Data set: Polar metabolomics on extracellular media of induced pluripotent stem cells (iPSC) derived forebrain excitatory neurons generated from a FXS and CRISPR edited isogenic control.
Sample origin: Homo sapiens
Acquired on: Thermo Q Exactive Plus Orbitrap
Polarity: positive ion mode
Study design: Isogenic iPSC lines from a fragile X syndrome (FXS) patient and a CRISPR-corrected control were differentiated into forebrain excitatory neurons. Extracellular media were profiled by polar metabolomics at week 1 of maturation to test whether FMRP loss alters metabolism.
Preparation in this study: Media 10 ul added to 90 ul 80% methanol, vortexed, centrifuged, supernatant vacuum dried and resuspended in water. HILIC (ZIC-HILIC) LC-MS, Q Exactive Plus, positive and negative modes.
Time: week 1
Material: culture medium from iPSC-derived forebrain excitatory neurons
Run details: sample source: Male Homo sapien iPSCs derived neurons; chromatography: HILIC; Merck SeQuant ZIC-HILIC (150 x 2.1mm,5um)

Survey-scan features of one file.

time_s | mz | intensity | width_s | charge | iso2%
763 | 136.106 | 2.0e5 | 17 | - | -
763 | 337.169 | 1.7e5 | 19 | 1 | -
763 | 331.165 | 1.5e5 | 19 | - | -
763 | 212.106 | 9.8e4 | 29 | - | -
763 | 265.139 | 9.5e4 | 30 | - | -
763 | 267.113 | 9.5e4 | 27 | - | -
763 | 212.084 | 6.9e4 | 27 | - | -
763 | 265.045 | 4.4e4 | 38 | - | -
763 | 252.048 | 4.2e4 | 20 | - | -
763 | 215.158 | 4.1e4 | 77 | - | -
763 | 185.069 | 3.4e4 | 6 | - | -
763 | 162.076 | 3.0e4 | 9 | - | -
763 | 371.145 | 2.2e4 | 9 | - | -
765 | 250.051 | 3.8e5 | 30 | - | -
765 | 210.109 | 1.8e5 | 26 | - | -
765 | 359.164 | 1.5e5 | 17 | - | -
765 | 148.110 | 1.3e5 | 17 | - | -
765 | 89.098 | 1.2e5 | 19 | - | -
765 | 82.066 | 7.0e4 | 26 | - | -
765 | 360.196 | 5.6e4 | 19 | - | -
765 | 505.257 | 5.3e4 | 14 | - | -
765 | 521.235 | 5.0e4 | 13 | - | -
765 | 393.139 | 4.4e4 | 26 | - | -
765 | 85.065 | 3.6e4 | 12 | - | -
765 | 527.252 | 3.4e4 | 12 | - | -
765 | 349.138 | 3.1e4 | 14 | - | -
765 | 152.107 | 2.8e4 | 17 | - | -
766 | 209.075 | 1.8e5 | 36 | - | -
766 | 423.183 | 8.4e4 | 20 | - | -
766 | 212.104 | 6.2e4 | 41 | - | -
766 | 311.035 | 6.1e4 | 25 | - | -
766 | 103.956 | 5.8e4 | 106 | - | -
766 | 263.146 | 4.5e4 | 39 | - | -
766 | 365.105 | 4.4e4 | 27 | - | -
766 | 215.094 | 4.4e4 | 36 | - | -
766 | 106.052 | 3.1e4 | 67 | - | -
766 | 147.131 | 2.8e4 | 10 | - | -
766 | 154.097 | 2.6e4 | 26 | - | -
766 | 157.074 | 2.5e4 | 29 | - | -
767 | 226.086 | 1.9e5 | 26 | - | -
767 | 147.108 | 8.0e4 | 10 | - | -
767 | 212.087 | 6.4e4 | 12 | - | -
767 | 228.119 | 3.8e4 | 26 | - | -
767 | 111.044 | 3.8e4 | 46 | - | -
767 | 149.013 | 3.8e4 | 19 | - | -
767 | 445.164 | 2.9e4 | 20 | - | -
769 | 377.162 | 4.7e4 | 23 | - | -
769 | 118.092 | 3.9e4 | 32 | - | -
769 | 168.102 | 2.9e4 | 20 | - | -
769 | 136.064 | 2.0e4 | 10 | - | -
770 | 232.040 | 4.5e4 | 48 | - | -
770 | 331.016 | 4.1e4 | 17 | - | -
770 | 147.076 | 3.0e4 | 48 | - | -
772 | 104.071 | 3.4e5 | 20 | 1 | -
772 | 70.066 | 3.3e5 | 14 | - | -
772 | 225.052 | 1.3e5 | 32 | - | -
772 | 203.223 | 1.0e5 | 215 | - | -
772 | 179.154 | 1.0e5 | 16 | - | -
772 | 284.077 | 4.9e4 | 35 | - | -
772 | 283.043 | 4.0e4 | 42 | - | -
773 | 100.112 | 3.8e5 | 43 | - | -
773 | 231.069 | 1.3e5 | 36 | - | -
773 | 289.041 | 3.5e4 | 30 | - | -
773 | 211.200 | 2.5e4 | 19 | - | -
773 | 267.065 | 2.4e4 | 7 | - | -
775 | 128.071 | 4.8e5 | 74 | - | -
775 | 315.039 | 4.3e4 | 14 | - | -
775 | 171.959 | 3.6e4 | 17 | - | -
775 | 173.129 | 3.2e4 | 170 | - | -
775 | 150.091 | 3.1e4 | 141 | - | -
775 | 135.077 | 2.5e4 | 23 | - | -
775 | 241.180 | 2.1e4 | 22 | - | -
776 | 103.055 | 3.4e4 | 101 | - | -
776 | 156.150 | 2.8e4 | 13 | - | -
778 | 70.066 | 3.1e5 | 7 | - | -
778 | 118.083 | 5.5e4 | 16 | - | -
778 | 212.087 | 3.6e4 | 9 | - | -
778 | 123.092 | 3.3e4 | 33 | - | -
778 | 208.170 | 2.8e4 | 19 | - | -
778 | 170.129 | 2.6e4 | 13 | - | -
778 | 184.133 | 2.1e4 | 12 | - | -
779 | 111.056 | 2.5e5 | 138 | - | -
779 | 118.082 | 7.6e4 | 97 | - | -
779 | 165.102 | 2.5e4 | 32 | - | -
779 | 132.056 | 2.3e4 | 19 | - | -
779 | 203.184 | 2.1e4 | 12 | - | -
780 | 129.074 | 4.3e4 | 43 | - | -
780 | 138.103 | 3.2e4 | 16 | - | -
780 | 205.086 | 3.1e4 | 17 | - | -
780 | 220.920 | 2.6e4 | 13 | - | -
780 | 203.956 | 2.2e4 | 12 | - | -
782 | 95.086 | 3.6e4 | 32 | - | -
782 | 234.918 | 2.7e4 | 12 | - | -
783 | 74.091 | 4.2e4 | 43 | - | -
783 | 150.027 | 3.5e4 | 140 | - | -
783 | 134.071 | 3.3e4 | 14 | - | -
783 | 154.053 | 2.2e4 | 10 | - | -
785 | 103.087 | 4.1e4 | 26 | - | -
785 | 275.091 | 2.8e4 | 19 | - | -
785 | 223.954 | 2.4e4 | 17 | - | -
